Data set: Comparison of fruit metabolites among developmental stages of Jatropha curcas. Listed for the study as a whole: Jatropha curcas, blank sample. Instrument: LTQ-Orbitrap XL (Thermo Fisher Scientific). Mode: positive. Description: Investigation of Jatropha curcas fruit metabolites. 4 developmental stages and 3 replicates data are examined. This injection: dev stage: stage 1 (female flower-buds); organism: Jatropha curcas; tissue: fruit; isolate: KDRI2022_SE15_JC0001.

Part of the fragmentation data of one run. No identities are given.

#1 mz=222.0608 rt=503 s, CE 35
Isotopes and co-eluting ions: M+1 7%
204.130 (100), 204.967 (74), 179.036 (67), 169.012 (57), 113.078 (51), 152.052 (35), 187.861 (31), 203.253 (29), 207.092 (18), 175.080 (10), 143.040 (10), 180.058 (8), 151.019 (8), 177.154 (8), 137.047 (6), 192.887 (6), 165.128 (6), 195.104 (5)

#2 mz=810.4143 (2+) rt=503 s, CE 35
736.400 (100), 737.051 (90), 680.071 (82), 1164.476 (30), 722.644 (25), 788.108 (25), 801.752 (22), 1165.474 (19), 681.081 (16), 666.520 (14), 1065.483 (13), 665.854 (13), 1221.545 (12), 738.023 (10), 1222.568 (9), 793.228 (8), 1066.468 (8), 789.039 (7)

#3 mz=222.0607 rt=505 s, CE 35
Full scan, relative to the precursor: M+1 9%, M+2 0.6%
186.800 (100), 204.052 (20), 204.889 (18), 178.935 (16), 168.964 (11), 113.018 (10), 152.045 (7), 187.940 (6), 203.090 (5)

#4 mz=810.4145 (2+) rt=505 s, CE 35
736.365 (100), 737.099 (99), 680.542 (55), 679.796 (47), 1164.450 (32), 666.085 (20), 788.127 (20), 802.022 (20), 1165.506 (19), 723.098 (15), 1065.420 (13), 1221.463 (12), 722.278 (12), 793.240 (10), 1222.607 (10), 1066.402 (8), 994.375 (8), 1166.484 (6)

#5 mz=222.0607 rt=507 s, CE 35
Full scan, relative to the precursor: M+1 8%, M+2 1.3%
186.890 (100), 204.121 (23), 186.215 (18), 204.905 (15), 178.971 (15), 168.983 (14), 113.011 (10), 152.063 (8), 203.092 (6), 187.941 (6)

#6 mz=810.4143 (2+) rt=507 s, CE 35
736.595 (100), 679.867 (29), 680.538 (28), 1164.463 (21), 737.597 (15), 722.632 (14), 1165.469 (11), 801.756 (11), 787.849 (9), 788.596 (9), 666.562 (8), 665.797 (8), 1065.437 (8), 1221.453 (7), 793.499 (6), 1222.522 (5), 994.417 (4), 1166.486 (4)

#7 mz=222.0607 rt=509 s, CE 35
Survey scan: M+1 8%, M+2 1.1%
186.901 (100), 204.142 (20), 169.076 (16), 204.964 (15), 178.997 (13), 112.989 (12), 187.859 (6), 152.121 (6)

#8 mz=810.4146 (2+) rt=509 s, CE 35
736.362 (100), 737.118 (85), 680.597 (49), 679.754 (45), 1164.475 (26), 788.107 (20), 801.726 (18), 1165.503 (17), 722.396 (15), 1065.401 (13), 1221.465 (12), 665.826 (11), 666.563 (10), 1222.532 (9), 723.135 (9), 793.266 (8), 1066.469 (7), 789.008 (7)

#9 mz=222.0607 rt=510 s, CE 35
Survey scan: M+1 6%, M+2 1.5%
186.938 (100), 204.103 (20), 204.858 (19), 168.995 (14), 178.954 (12), 113.035 (12), 152.163 (7), 187.999 (5)

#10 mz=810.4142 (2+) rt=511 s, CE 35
736.547 (100), 679.780 (29), 680.404 (22), 737.531 (20), 1164.430 (19), 722.621 (13), 666.066 (12), 1165.489 (12), 801.750 (10), 788.593 (9), 681.060 (8), 793.373 (8), 1065.477 (7), 1221.521 (7), 787.783 (7), 1222.617 (5), 994.396 (4)

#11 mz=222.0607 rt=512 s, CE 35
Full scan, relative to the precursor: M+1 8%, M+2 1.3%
186.843 (100), 204.146 (21), 204.976 (15), 178.942 (14), 169.037 (13), 113.087 (9), 152.146 (7), 187.930 (5)

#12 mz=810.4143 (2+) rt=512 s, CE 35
736.387 (100), 737.078 (92), 680.498 (52), 679.808 (46), 1164.475 (32), 788.075 (27), 801.821 (23), 666.048 (21), 1165.487 (19), 1065.392 (14), 723.176 (12), 722.401 (11), 1221.456 (11), 1222.539 (10), 1066.432 (9), 738.060 (8), 994.347 (7), 794.094 (6)

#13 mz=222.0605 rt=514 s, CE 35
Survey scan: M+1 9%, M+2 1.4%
204.109 (100), 204.934 (68), 169.009 (60), 178.906 (59), 113.013 (55), 187.814 (22), 152.129 (21), 203.070 (18), 207.119 (13), 143.071 (8), 165.043 (7), 151.033 (7), 180.036 (6), 175.088 (6), 176.938 (6), 170.148 (5), 206.137 (5), 137.118 (5)

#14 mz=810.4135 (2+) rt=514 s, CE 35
736.585 (100), 680.060 (51), 1164.490 (18), 737.507 (16), 788.113 (15), 666.079 (13), 1165.544 (12), 802.176 (12), 681.045 (10), 1065.430 (9), 722.448 (8), 723.245 (8), 1221.462 (7), 801.552 (7), 793.415 (6), 1222.536 (5), 994.473 (5), 1166.523 (4)

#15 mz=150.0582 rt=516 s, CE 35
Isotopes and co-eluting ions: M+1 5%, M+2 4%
132.972 (100), 103.996 (39), 134.100 (4)

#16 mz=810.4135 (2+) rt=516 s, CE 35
736.384 (100), 737.045 (86), 679.859 (55), 680.553 (46), 1164.417 (32), 666.106 (21), 801.775 (20), 788.046 (19), 1165.510 (17), 723.098 (13), 1065.390 (13), 1221.425 (12), 722.364 (12), 793.622 (8), 789.004 (7), 1222.572 (7), 1066.499 (7), 994.369 (7)

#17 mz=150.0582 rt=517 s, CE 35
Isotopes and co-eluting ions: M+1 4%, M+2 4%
132.992 (100), 103.992 (38), 134.042 (4)

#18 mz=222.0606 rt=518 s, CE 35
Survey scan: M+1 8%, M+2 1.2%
186.828 (100), 204.095 (21), 204.927 (16), 178.950 (14), 169.091 (12), 113.078 (8), 152.114 (7), 188.001 (6)

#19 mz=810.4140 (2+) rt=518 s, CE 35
736.400 (100), 737.049 (90), 680.547 (51), 679.786 (47), 1164.373 (32), 788.150 (28), 722.678 (23), 666.019 (23), 801.814 (22), 1165.467 (20), 1065.457 (15), 1221.471 (13), 1166.506 (9), 1222.568 (9), 793.137 (8), 994.437 (8), 789.117 (8), 794.039 (7)

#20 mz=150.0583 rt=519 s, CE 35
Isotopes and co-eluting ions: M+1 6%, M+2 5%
132.983 (100), 104.010 (37), 133.994 (4)

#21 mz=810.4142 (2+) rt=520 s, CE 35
736.591 (100), 680.054 (53), 737.501 (20), 1164.455 (18), 801.832 (15), 722.665 (15), 1165.550 (13), 788.467 (10), 681.037 (10), 787.850 (8), 665.870 (8), 1065.474 (8), 1221.448 (8), 793.254 (7), 1222.492 (6), 994.301 (5), 666.472 (4), 1066.453 (4)

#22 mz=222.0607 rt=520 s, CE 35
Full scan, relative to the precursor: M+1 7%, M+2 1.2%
204.135 (100), 179.004 (63), 204.870 (60), 168.978 (42), 113.125 (32), 152.055 (31), 203.102 (22), 187.922 (21), 207.176 (15), 175.163 (12), 193.131 (9), 201.887 (9), 181.015 (8), 177.133 (8), 165.149 (7), 150.922 (7), 143.050 (7), 123.152 (5)

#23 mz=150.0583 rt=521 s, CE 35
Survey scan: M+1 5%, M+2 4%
132.965 (100), 104.013 (39)

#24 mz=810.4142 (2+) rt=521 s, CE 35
736.331 (100), 680.132 (85), 737.062 (81), 1164.458 (31), 788.257 (28), 1165.519 (21), 722.689 (20), 802.017 (18), 681.074 (15), 1065.404 (14), 666.597 (13), 1221.425 (12), 665.878 (11), 1222.511 (9), 801.399 (8), 1066.519 (7), 723.576 (7), 994.353 (7)

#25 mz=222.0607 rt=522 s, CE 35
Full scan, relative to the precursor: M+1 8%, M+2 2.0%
186.793 (100), 204.129 (29), 178.970 (19), 205.001 (15), 169.004 (11), 113.089 (10), 152.050 (9), 203.102 (7), 187.875 (6), 207.073 (5)

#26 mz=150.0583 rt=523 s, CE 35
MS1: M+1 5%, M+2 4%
132.986 (100), 104.044 (40)

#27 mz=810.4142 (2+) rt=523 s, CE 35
736.561 (100), 679.795 (29), 680.404 (23), 788.032 (21), 1164.460 (19), 737.472 (18), 801.728 (16), 722.789 (14), 1165.477 (13), 1221.526 (9), 666.503 (9), 1065.501 (8), 681.057 (7), 665.729 (7), 793.066 (6), 1222.520 (6), 1066.501 (5), 994.462 (5)

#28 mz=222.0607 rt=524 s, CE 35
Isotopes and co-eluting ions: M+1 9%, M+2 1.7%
186.853 (100), 204.129 (28), 179.031 (28), 204.989 (23), 169.004 (12), 152.034 (12), 113.082 (10), 185.833 (8), 187.895 (6), 207.111 (5), 175.115 (4)

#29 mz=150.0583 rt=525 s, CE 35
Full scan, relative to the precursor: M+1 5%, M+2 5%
133.051 (100), 104.055 (38), 134.026 (4)

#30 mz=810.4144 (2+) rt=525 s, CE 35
736.576 (100), 680.604 (31), 679.783 (29), 1164.436 (20), 737.499 (18), 801.815 (15), 666.097 (13), 722.609 (12), 1165.508 (10), 787.837 (10), 793.437 (8), 1065.426 (8), 1221.442 (7), 788.541 (7), 1222.469 (6), 1066.418 (4), 727.712 (4)

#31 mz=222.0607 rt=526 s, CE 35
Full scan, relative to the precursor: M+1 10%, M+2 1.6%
186.785 (100), 204.000 (30), 152.059 (18), 204.904 (12), 169.086 (11), 113.048 (8)

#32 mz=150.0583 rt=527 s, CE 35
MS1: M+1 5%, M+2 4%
133.029 (100), 104.055 (40)

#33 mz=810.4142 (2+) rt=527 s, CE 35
736.379 (100), 737.057 (84), 680.065 (82), 1164.462 (31), 722.665 (23), 1165.480 (21), 802.038 (18), 788.555 (18), 665.922 (15), 1065.385 (14), 680.982 (14), 787.826 (13), 793.671 (10), 1221.459 (10), 666.619 (9), 1222.487 (9), 727.650 (8), 1066.525 (7)

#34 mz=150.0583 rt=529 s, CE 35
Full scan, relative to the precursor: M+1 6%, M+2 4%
133.000 (100), 104.011 (38)

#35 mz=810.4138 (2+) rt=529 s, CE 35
736.550 (100), 680.067 (52), 737.516 (20), 1164.457 (19), 666.043 (15), 788.509 (12), 681.039 (11), 1165.509 (11), 802.165 (9), 722.409 (9), 1065.380 (8), 1221.445 (7), 787.748 (7), 1066.479 (6), 801.488 (6), 793.116 (6), 1222.520 (5), 727.717 (4)

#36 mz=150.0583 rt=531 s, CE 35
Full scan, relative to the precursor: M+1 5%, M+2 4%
133.023 (100), 104.029 (39)

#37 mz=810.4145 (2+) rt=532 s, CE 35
736.998 (100), 736.303 (99), 801.927 (86), 679.777 (59), 680.505 (50), 1164.431 (43), 722.556 (25), 665.861 (23), 1165.440 (23), 788.496 (21), 1221.534 (18), 1065.373 (16), 787.870 (16), 994.391 (11), 1222.541 (11), 1066.472 (10), 793.154 (10), 666.607 (10)

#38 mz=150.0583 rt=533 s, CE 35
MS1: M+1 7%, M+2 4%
133.001 (100), 104.070 (39), 134.083 (4)

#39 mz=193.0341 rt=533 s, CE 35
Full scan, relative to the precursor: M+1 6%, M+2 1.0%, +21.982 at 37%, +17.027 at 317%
174.934 (100), 146.996 (8)

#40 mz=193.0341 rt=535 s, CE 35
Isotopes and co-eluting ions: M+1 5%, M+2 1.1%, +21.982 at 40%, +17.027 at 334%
174.944 (100), 147.120 (7)

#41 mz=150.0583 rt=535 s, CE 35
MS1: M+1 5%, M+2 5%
132.987 (100), 103.997 (41), 133.999 (5)

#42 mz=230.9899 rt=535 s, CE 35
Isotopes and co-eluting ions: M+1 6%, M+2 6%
213.127 (100), 212.098 (98), 187.090 (88), 143.128 (24), 184.035 (23), 149.101 (19), 142.086 (16), 195.129 (15), 185.111 (15), 194.086 (12), 202.075 (11), 155.024 (11), 189.242 (9), 144.946 (7), 127.155 (7), 125.142 (6), 83.111 (6), 86.083 (6)

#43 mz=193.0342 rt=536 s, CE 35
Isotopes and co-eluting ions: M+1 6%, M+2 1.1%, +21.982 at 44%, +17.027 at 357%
174.949 (100), 147.000 (7)

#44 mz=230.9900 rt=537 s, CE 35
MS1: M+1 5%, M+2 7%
213.021 (100), 211.982 (84), 142.062 (35), 194.203 (18), 187.084 (15), 174.202 (14), 213.913 (11), 195.021 (11), 184.140 (8), 149.101 (6), 143.182 (5)

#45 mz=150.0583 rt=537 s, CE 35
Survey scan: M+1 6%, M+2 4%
133.121 (100), 104.063 (33)

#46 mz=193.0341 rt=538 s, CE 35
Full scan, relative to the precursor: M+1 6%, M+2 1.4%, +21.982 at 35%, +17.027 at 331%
174.922 (100), 146.973 (7)

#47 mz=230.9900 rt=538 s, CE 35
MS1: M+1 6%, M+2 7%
213.112 (100), 212.182 (98), 142.090 (61), 187.070 (25), 195.144 (21), 194.184 (15), 183.980 (12), 214.125 (11), 170.044 (10), 174.200 (9), 182.175 (9), 70.023 (8), 124.082 (6), 185.193 (6), 143.184 (5), 114.951 (5), 171.013 (5), 203.168 (4)

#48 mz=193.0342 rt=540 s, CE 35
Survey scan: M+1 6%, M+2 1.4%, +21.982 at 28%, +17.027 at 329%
175.062 (100), 146.994 (6)

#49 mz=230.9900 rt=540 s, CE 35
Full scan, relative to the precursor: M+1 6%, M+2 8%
212.109 (100), 213.075 (77), 142.149 (32), 174.063 (22), 195.138 (17), 214.064 (16), 194.217 (15), 187.119 (14), 70.052 (12), 184.119 (10), 143.084 (9), 211.168 (8), 171.083 (7), 196.078 (5), 182.042 (5)

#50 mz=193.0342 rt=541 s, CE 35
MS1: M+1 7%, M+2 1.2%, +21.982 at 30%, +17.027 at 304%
175.028 (100), 146.968 (6)

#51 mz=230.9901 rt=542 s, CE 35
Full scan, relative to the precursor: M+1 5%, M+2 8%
212.212 (100), 213.081 (83), 142.080 (42), 194.128 (17), 187.054 (16), 195.064 (16), 214.151 (16), 174.094 (12), 182.135 (11), 123.969 (8), 172.003 (7), 202.110 (6), 185.204 (6), 196.022 (5)

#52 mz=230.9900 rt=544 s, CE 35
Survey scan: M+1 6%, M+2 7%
213.068 (100), 212.099 (84), 142.113 (30), 183.962 (16), 194.002 (15), 174.142 (14), 195.133 (14), 186.202 (13), 214.096 (12), 186.989 (12), 70.087 (9), 143.162 (8), 155.057 (6), 124.079 (5), 185.070 (5), 204.017 (5), 202.034 (5), 133.070 (4)

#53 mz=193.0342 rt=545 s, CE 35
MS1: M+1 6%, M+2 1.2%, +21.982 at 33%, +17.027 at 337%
174.927 (100), 146.952 (7)

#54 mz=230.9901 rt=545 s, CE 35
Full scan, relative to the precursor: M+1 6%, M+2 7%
213.116 (100), 212.139 (78), 142.144 (44), 187.083 (26), 174.104 (13), 186.017 (12), 194.151 (12), 195.180 (12), 184.188 (11), 214.127 (11), 166.006 (9), 143.139 (7), 210.921 (6), 157.046 (6), 185.071 (6), 203.127 (5), 196.047 (5), 182.219 (5)

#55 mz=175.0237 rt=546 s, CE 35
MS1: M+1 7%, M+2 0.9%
146.988 (100), 156.974 (85), 129.011 (55), 129.995 (8), 122.011 (7), 87.977 (7), 139.110 (4)

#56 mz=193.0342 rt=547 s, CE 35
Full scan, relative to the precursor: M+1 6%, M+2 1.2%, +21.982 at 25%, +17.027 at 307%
175.100 (100), 174.498 (12), 146.981 (7)

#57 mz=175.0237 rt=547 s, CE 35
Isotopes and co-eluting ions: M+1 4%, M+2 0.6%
147.075 (100), 156.972 (87), 129.006 (63), 139.012 (4)

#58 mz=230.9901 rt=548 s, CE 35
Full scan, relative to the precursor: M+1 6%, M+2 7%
213.112 (100), 212.013 (63), 187.106 (54), 149.030 (31), 185.054 (16), 143.006 (14), 195.126 (10), 184.115 (9), 140.901 (8), 169.217 (7), 114.123 (6), 153.150 (6), 175.224 (5), 173.087 (4)

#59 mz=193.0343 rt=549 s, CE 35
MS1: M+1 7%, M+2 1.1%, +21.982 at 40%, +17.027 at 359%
175.040 (100), 146.985 (7)

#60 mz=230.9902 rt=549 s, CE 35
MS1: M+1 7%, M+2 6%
213.161 (100), 212.065 (75), 142.135 (38), 186.948 (26), 214.176 (21), 193.996 (19), 195.113 (19), 186.064 (17), 184.189 (14), 142.994 (12), 182.032 (11), 70.075 (11), 171.069 (11), 169.953 (9), 202.240 (8), 115.132 (6), 185.191 (6), 172.197 (6)

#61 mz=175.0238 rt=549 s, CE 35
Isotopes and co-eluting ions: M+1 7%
156.995 (100), 147.067 (96), 129.011 (59), 130.033 (20), 88.036 (18), 122.053 (17), 112.136 (11), 133.141 (8), 138.997 (6), 158.195 (5), 119.112 (4)

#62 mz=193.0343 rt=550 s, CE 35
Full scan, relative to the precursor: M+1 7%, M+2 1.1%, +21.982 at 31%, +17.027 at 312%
174.908 (100), 146.908 (8)

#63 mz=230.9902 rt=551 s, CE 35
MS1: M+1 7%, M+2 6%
213.095 (100), 212.020 (76), 186.982 (46), 142.005 (44), 174.065 (22), 186.103 (21), 194.117 (17), 214.125 (13), 143.047 (10), 70.037 (10), 195.194 (10), 171.048 (9), 184.111 (8), 188.931 (8), 185.177 (6), 202.225 (6), 131.046 (5), 124.008 (5)

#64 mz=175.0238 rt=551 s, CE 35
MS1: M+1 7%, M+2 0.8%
157.002 (100), 146.977 (95), 128.962 (64), 88.029 (21), 130.120 (21), 122.008 (17), 133.135 (9), 158.162 (7), 139.106 (5), 115.992 (5), 114.952 (4)

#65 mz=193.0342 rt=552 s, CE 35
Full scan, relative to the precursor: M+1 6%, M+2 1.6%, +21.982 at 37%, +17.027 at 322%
175.061 (100), 146.941 (6)

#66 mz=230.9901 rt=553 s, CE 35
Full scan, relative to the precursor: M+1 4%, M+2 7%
186.915 (100), 213.148 (90), 212.079 (54), 185.135 (21), 184.066 (18), 203.075 (16), 194.232 (12), 201.930 (11), 195.234 (10), 175.145 (10), 143.100 (9), 155.101 (9), 149.123 (8), 169.004 (7), 182.082 (6), 157.065 (6), 161.105 (6), 224.085 (6)

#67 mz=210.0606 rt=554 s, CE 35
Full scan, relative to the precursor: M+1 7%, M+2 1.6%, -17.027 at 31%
192.929 (100), 175.038 (10)

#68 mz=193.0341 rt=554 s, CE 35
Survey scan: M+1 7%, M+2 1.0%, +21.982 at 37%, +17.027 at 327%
175.062 (100), 146.954 (7)

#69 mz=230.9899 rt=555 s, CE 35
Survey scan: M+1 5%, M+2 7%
186.921 (100), 213.118 (73), 212.082 (30), 203.222 (16), 185.126 (12), 202.112 (11), 171.221 (11), 143.152 (11), 149.036 (11), 195.010 (10), 189.037 (7), 142.188 (7), 184.078 (7), 124.959 (6), 222.190 (6), 188.156 (5), 126.124 (5), 201.069 (4)

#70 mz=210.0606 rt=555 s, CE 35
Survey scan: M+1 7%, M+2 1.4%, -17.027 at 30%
192.922 (100), 175.045 (11)

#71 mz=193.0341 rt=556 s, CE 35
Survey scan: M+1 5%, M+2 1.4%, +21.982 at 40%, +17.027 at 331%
175.051 (100), 147.042 (7)

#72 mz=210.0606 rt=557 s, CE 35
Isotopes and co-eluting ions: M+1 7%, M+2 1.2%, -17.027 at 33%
192.901 (100), 174.984 (11)

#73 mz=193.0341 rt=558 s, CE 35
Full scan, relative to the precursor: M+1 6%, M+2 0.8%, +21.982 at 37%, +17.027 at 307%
175.045 (100), 147.023 (7)

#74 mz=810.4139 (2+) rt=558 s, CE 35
736.603 (100), 680.055 (54), 801.818 (38), 1164.412 (23), 788.104 (16), 666.003 (16), 722.577 (15), 1165.475 (13), 737.434 (13), 1065.463 (11), 802.479 (9), 1221.480 (8), 680.907 (6), 793.048 (6), 994.360 (5), 1222.516 (5), 1066.433 (4)
